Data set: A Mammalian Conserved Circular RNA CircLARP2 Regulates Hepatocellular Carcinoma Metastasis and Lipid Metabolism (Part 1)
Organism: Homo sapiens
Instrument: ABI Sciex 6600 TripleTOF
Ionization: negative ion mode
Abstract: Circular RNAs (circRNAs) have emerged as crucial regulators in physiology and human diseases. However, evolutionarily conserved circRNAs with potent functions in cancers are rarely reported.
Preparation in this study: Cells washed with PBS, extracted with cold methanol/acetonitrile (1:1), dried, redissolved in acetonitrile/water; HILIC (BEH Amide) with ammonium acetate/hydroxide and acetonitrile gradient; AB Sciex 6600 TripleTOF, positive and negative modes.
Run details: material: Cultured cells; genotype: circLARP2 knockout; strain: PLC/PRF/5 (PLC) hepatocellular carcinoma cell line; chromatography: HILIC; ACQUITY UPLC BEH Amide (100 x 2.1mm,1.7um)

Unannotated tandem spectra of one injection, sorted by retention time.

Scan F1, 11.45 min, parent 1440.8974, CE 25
87.008 735
97.106 121
101.024 145
119.035 123
143.035 149
255.234 197
281.249 453
285.901 127
290.088 999
299.781 143
301.863 125
301.950 180
305.248 156
329.855 129
399.281 115
405.415 113
786.980 130
946.718 165
1029.127 129
1330.052 140
1440.889 415

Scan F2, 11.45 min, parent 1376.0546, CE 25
189.951 61
255.234 999
281.250 834
301.970 72
381.456 66
418.271 72
436.283 133
460.543 62
674.515 342
700.533 419
989.956 67
1208.394 65

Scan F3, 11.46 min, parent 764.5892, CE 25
255.234 999
303.234 322
305.251 73
331.266 368
450.300 40
466.333 78
704.563 484

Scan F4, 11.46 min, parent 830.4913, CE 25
223.964 42
255.234 65
279.234 58
281.250 999
355.265 66
411.209 69
520.237 128
770.572 265
830.487 416

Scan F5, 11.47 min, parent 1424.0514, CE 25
255.234 236
281.250 999
301.949 44
436.286 77
700.532 364

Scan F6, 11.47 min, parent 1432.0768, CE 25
255.234 185
267.234 194
269.250 115
281.250 999
283.265 72
295.265 41
436.286 44
700.531 329
730.541 210

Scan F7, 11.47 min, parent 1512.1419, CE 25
255.233 243
281.249 999
436.284 67
700.530 424

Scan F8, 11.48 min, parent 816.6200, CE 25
279.234 119
281.250 999
307.265 619
466.334 43
492.348 72
756.594 655

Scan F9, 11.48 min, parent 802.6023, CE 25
269.248 50
281.250 999
357.281 189
478.332 75
742.578 377

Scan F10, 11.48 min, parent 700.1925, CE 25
255.234 195
281.249 999
436.285 80

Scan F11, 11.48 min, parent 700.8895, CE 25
255.234 196
281.249 999
282.253 119
436.284 77

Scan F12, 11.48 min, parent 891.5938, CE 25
78.958 88
126.038 32
143.074 31
152.995 143
168.043 93
223.002 59
241.012 269
271.911 34
281.249 88
283.266 176
295.914 33
297.038 68
309.281 182
311.298 67
312.279 41
337.311 52
339.329 44
355.266 312
356.269 273
419.259 80
445.951 30
447.291 41
493.353 40
534.734 32
553.277 50
581.309 67
638.314 33
831.633 342
891.600 999

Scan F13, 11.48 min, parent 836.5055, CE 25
90.949 68
255.234 194
281.250 700
283.265 344
305.249 999
307.264 102
463.010 62
671.646 69
700.529 361
749.520 77
768.552 307

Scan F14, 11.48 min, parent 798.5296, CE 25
89.024 59
96.959 113
119.035 76
125.924 50
196.039 50
267.234 602
269.250 305
281.249 999
283.265 340
284.269 152
295.266 99
305.251 362
306.254 539
307.256 196
354.704 54
428.002 45
466.297 59
492.593 47
730.541 545

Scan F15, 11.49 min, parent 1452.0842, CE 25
255.233 142
259.244 72
281.250 820
303.234 999
436.284 49
446.304 43
464.317 135
700.532 340
750.547 420

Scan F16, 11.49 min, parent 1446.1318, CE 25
255.234 166
281.250 999
436.287 68
700.531 470

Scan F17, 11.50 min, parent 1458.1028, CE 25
255.235 70
267.234 61
281.250 999
295.265 108
700.531 264
726.551 45
730.542 55
756.557 121

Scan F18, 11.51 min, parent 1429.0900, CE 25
255.234 55
281.250 999
282.253 281
700.530 121
701.534 122
726.547 129
727.551 137

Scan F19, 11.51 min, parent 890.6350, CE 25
78.958 41
152.996 84
311.275 146
339.328 129
355.266 999
474.341 42
475.323 90
492.347 137
830.611 455

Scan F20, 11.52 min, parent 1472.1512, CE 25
253.218 49
255.233 92
281.250 999
282.252 71
305.249 61
436.284 58
700.532 320
701.534 43
726.551 103

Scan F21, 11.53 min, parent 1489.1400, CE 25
253.218 66
255.233 99
281.250 999
282.253 305
436.285 63
700.531 251
701.535 215

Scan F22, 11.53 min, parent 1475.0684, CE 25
253.217 102
255.233 73
281.249 999
282.253 362
301.879 44
301.896 44
303.234 471
304.236 101
349.251 55
436.284 59
437.297 55
464.314 73
475.772 46
508.763 48
700.530 106
701.536 195
702.527 52
750.550 116
751.546 110
829.353 48

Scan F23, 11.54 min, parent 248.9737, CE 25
142.979 5
248.974 999

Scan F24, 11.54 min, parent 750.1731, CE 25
259.244 71
303.234 999
446.306 42
464.317 140

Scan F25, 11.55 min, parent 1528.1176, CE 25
80.446 82
126.139 86
140.011 93
142.454 96
170.648 82
196.121 83
233.384 88
281.249 891
282.253 256
285.261 173
301.948 186
303.234 999
305.247 90
329.249 977
363.364 85
380.532 105
464.312 200
638.890 86
688.085 95
700.528 117
750.546 435
760.452 100
768.548 111
776.565 540
1485.683 105

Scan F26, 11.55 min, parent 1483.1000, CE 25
114.080 152
117.870 136
267.233 283
281.249 956
282.253 291
297.281 195
303.234 999
304.239 216
730.541 175
750.544 254
751.549 334
1216.910 154

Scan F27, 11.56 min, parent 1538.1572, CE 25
259.244 89
281.249 221
301.950 47
303.234 999
304.239 44
329.251 201
446.305 43
464.315 174
726.545 52
750.547 457
776.564 90

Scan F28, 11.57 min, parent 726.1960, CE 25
281.250 999
462.301 77

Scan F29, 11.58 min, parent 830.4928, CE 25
78.958 61
168.043 194
281.250 240
769.627 42
770.630 999
830.488 58

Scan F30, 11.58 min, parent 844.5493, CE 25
267.233 45
269.250 43
279.234 85
281.250 285
283.265 271
293.250 999
295.265 110
307.265 167
308.270 48
321.281 42
329.250 413
464.317 53
508.343 50
776.561 148
784.590 536

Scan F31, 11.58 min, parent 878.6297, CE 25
255.233 339
281.249 215
283.244 406
309.281 227
327.235 999
329.251 270
343.341 167
357.281 455
508.376 246
620.022 168
706.910 161
718.940 148
772.584 197
818.609 957
876.722 154

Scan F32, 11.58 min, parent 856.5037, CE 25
281.250 173
283.265 318
305.250 999
307.266 52
508.342 57
546.248 85
796.588 332
856.506 207

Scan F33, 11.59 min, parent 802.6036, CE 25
253.218 74
255.234 85
281.250 999
295.265 529
309.280 57
329.249 181
357.281 126
383.297 130
478.332 78
742.578 539

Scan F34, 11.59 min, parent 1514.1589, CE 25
281.250 999
462.300 58
726.547 340

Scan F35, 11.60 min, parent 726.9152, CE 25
281.250 999
282.253 121
462.302 73

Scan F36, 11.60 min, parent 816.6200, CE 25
78.958 54
152.996 65
279.234 999
281.249 911
283.265 96
307.265 467
309.279 49
419.259 69
466.331 54
492.346 57
494.360 72
729.546 70
756.594 975

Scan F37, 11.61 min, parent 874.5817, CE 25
112.985 999
255.234 87
281.251 62
357.281 87

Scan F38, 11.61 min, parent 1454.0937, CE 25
83.013 48
87.008 525
89.024 101
100.040 103
101.024 119
112.040 55
113.024 105
119.034 57
126.055 61
138.056 44
142.051 82
143.035 59
161.046 41
262.095 48
281.215 55
281.249 999
282.255 45
290.089 962
291.093 178
303.234 51
307.267 44
462.300 64
726.547 369
1162.789 49
1370.968 43

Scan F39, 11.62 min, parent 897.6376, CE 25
112.985 999
281.249 85
301.898 66
418.791 45
427.782 48
693.065 52
769.628 133
837.629 99
860.712 51

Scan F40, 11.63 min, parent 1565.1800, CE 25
80.912 86
82.761 78
104.826 80
150.702 89
166.867 80
255.234 272
281.250 176
297.973 95
303.233 510
329.250 999
330.254 323
464.316 169
716.560 126
743.611 677
750.539 112
751.553 146
773.588 138
776.560 372
777.564 292
800.937 86
